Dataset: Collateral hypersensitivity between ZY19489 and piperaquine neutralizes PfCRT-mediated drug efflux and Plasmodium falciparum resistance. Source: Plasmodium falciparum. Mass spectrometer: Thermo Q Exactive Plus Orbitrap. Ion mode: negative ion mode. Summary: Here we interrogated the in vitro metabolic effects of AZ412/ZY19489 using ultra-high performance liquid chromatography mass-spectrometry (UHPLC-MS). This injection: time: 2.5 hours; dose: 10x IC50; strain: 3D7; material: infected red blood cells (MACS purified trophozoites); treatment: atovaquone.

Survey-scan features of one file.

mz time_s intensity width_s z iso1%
279.209 1209 4.8e5 8 1 19
320.308 1209 1.5e5 5 - -
480.419 1209 1.4e5 6 - -
654.545 1209 1.3e5 5 - -
380.330 1209 1.3e5 5 - -
375.251 1209 9.9e4 8 - -
304.170 1209 9.8e4 5 - -
264.035 1209 8.0e4 35 - -
567.440 1209 7.8e4 4 - -
513.393 1209 6.1e4 4 - -
257.177 1209 6.1e4 3 - -
273.114 1209 5.7e4 17 - -
410.348 1209 5.3e4 5 - -
509.361 1209 1.8e5 6 - -
407.330 1209 1.1e5 13 - -
644.963 1209 8.8e4 4 - -
351.207 1209 7.8e4 4 - -
269.196 1209 6.9e4 4 - -
391.298 1209 5.9e4 35 - -
455.424 1210 1.1e5 11 - -
376.251 1210 9.3e4 38 - -
362.231 1210 9.3e4 5 - -
317.141 1210 7.9e4 3 - -
426.299 1210 7.7e4 24 - -
276.198 1210 7.1e4 6 - -
565.424 1210 5.7e4 2 - -
415.300 1210 5.6e4 2 - -
436.320 1210 5.4e4 11 - -
336.275 1211 8.8e4 15 - -
526.388 1211 6.9e4 8 - -
394.244 1211 6.7e4 5 - -
288.219 1211 3.3e5 6 - -
372.288 1211 2.9e5 6 1 23
335.235 1211 2.2e5 8 - -
616.546 1211 1.3e5 8 - -
431.293 1211 1.1e5 16 - -
420.325 1211 8.6e4 14 - -
331.217 1211 7.8e4 3 - -
327.267 1211 7.4e4 13 - -
349.222 1211 7.1e4 4 - -
454.330 1211 6.5e4 6 - -
344.201 1211 6.1e4 3 - -
415.356 1211 6.1e4 12 - -
454.356 1211 5.6e4 4 - -
327.219 1211 5.3e4 3 - -
491.387 1211 5.3e4 3 - -
351.303 1212 1.6e5 5 - -
258.198 1212 1.4e5 5 - -
350.218 1212 1.3e5 5 - -
450.307 1212 1.1e5 18 - -
489.277 1212 9.6e4 4 - -
334.217 1212 7.2e4 3 - -
478.200 1212 7.2e4 7 - -
349.288 1212 6.4e4 15 - -
264.198 1212 4.4e5 10 1 18
341.319 1212 8.3e4 15 - -
455.278 1212 6.8e4 5 - -
400.283 1212 5.9e4 8 - -
432.278 1212 5.9e4 3 - -
495.309 1212 5.7e4 32 - -
365.282 1213 4.1e5 12 1 21
401.259 1213 3.7e5 6 - -
320.201 1213 3.0e5 9 1 19
266.177 1213 2.5e5 13 - -
263.166 1213 1.8e5 6 - -
439.275 1213 1.6e5 6 - -
571.168 1213 9.6e4 4 - -
356.265 1213 9.0e4 18 - -
511.377 1213 8.4e4 14 - -
301.251 1213 6.7e4 4 - -
277.165 1213 6.4e4 3 - -
326.199 1213 4.1e5 5 1 16
413.199 1213 1.4e5 6 - -
403.256 1213 9.8e4 6 - -
261.198 1213 7.1e4 8 - -
368.201 1213 6.7e4 3 - -
398.220 1213 6.7e4 3 - -
578.419 1213 6.5e4 8 - -
397.238 1213 6.3e4 3 - -
592.435 1213 5.5e4 5 - -
479.387 1214 3.8e5 7 1 27
416.265 1214 2.2e5 5 - -
398.235 1214 1.1e5 3 - -
415.269 1214 8.9e4 5 - -
440.359 1214 8.5e4 13 - -
352.265 1214 7.3e4 3 - -
493.403 1214 5.2e4 7 - -
294.209 1215 3.0e5 6 1 19
433.347 1215 2.9e5 11 1 21
338.272 1215 2.8e5 8 1 24
361.251 1215 2.4e5 6 1 29
265.193 1215 1.1e5 6 - -
408.260 1215 7.5e4 8 - -
383.265 1215 6.2e4 10 - -
442.330 1215 5.9e4 18 - -
428.278 1215 5.3e4 4 - -
465.299 1215 3.4e5 9 1 24
296.224 1215 3.3e5 14 1 19
448.309 1215 2.3e5 5 1 35
313.215 1215 2.1e5 7 - -
373.236 1215 1.7e5 7 - -
285.208 1215 1.2e5 6 - -
294.245 1215 8.2e4 4 - -
367.214 1215 7.6e4 3 - -
313.240 1215 7.0e4 10 - -
451.320 1216 2.6e5 23 1 25
378.267 1216 1.4e5 6 - -
453.299 1216 3.7e5 6 1 22
445.322 1216 1.1e5 6 - -
434.293 1216 1.1e5 7 - -
496.414 1216 7.6e4 17 - -
349.192 1216 7.0e4 5 - -
345.277 1216 6.8e4 8 - -
330.209 1216 5.9e4 6 - -
442.294 1216 5.6e4 4 - -
612.571 1216 5.4e4 7 - -
350.283 1216 5.3e4 6 - -
333.174 1216 5.3e4 3 - -
484.377 1217 4.3e5 5 1 27
329.282 1217 1.9e5 14 - -
508.414 1217 8.4e4 5 - -
556.471 1217 7.0e4 8 - -
429.254 1217 5.5e4 4 - -
319.240 1217 5.3e4 14 - -
413.105 1218 5.2e5 4 1 22
422.293 1218 2.0e5 20 - -
460.333 1218 1.3e5 5 - -
332.201 1218 8.7e4 4 - -
352.214 1218 7.7e4 7 - -
343.298 1218 7.6e4 5 - -
440.259 1218 6.2e4 5 - -
286.240 1218 5.9e4 5 - -
430.367 1218 4.7e5 6 1 23
429.298 1218 4.3e5 16 1 24
465.371 1218 4.3e5 5 1 29
412.272 1218 3.8e5 7 1 26
405.254 1218 1.9e5 6 - -
390.267 1218 1.5e5 10 - -
407.282 1218 9.8e4 4 - -
359.272 1218 9.0e4 6 - -
360.277 1218 7.6e4 9 - -
449.175 1218 7.0e4 13 - -
457.286 1218 6.7e4 6 - -
257.177 1218 6.2e4 2 - -
487.320 1218 6.0e4 22 - -
321.228 1218 5.7e4 3 - -
407.251 1218 5.2e4 3 - -
349.251 1219 4.0e5 16 1 19
387.244 1219 3.6e5 11 1 24
405.278 1219 2.2e5 28 1 38
459.204 1219 1.8e5 11 1 28
277.229 1219 1.5e5 5 - -
446.293 1219 9.2e4 6 - -
330.266 1219 8.7e4 7 - -
257.213 1219 8.0e4 7 - -
434.256 1219 7.0e4 4 - -
395.366 1219 6.6e4 10 - -
475.235 1219 6.6e4 6 - -
356.201 1219 6.2e4 3 - -
497.325 1219 6.1e4 41 - -
388.228 1219 6.0e4 6 - -
408.277 1219 4.3e5 7 1 25
431.342 1219 2.7e5 11 1 24
334.288 1219 2.2e5 6 - -
380.293 1219 2.0e5 6 - -
426.324 1219 8.8e4 7 - -
467.387 1219 8.0e4 21 - -
268.156 1219 6.6e4 6 - -
386.212 1219 5.4e4 3 - -
302.190 1220 2.2e5 5 1 24
373.264 1220 1.3e5 7 - -
347.212 1220 8.3e4 4 - -
533.434 1220 7.9e4 3 - -
436.272 1220 7.4e4 59 - -
509.325 1220 6.7e4 9 - -
491.315 1220 6.6e4 44 - -
469.403 1220 6.5e4 14 - -
449.304 1220 4.3e5 18 - -
371.257 1220 4.2e5 9 - -
568.508 1220 4.0e5 12 1 40
430.330 1220 2.1e5 13 - -
345.233 1220 1.6e5 4 - -
534.393 1220 6.2e4 6 - -
375.237 1221 3.5e5 5 - -
537.429 1221 3.2e5 4 1 25
309.256 1221 2.5e5 6 - -
255.209 1221 1.7e5 11 - -
484.450 1221 1.0e5 6 - -
424.392 1221 8.8e4 10 - -
505.330 1221 6.9e4 57 - -
459.301 1221 6.1e4 4 - -
346.204 1221 5.9e4 14 - -
308.201 1221 5.9e4 3 - -
400.284 1221 5.6e4 10 - -
272.224 1222 2.7e5 6 - -
439.275 1222 2.3e5 5 1 33
461.304 1222 1.7e5 10 - -
341.282 1222 1.5e5 10 - -
386.304 1222 1.5e5 9 - -
529.349 1222 1.4e5 6 - -
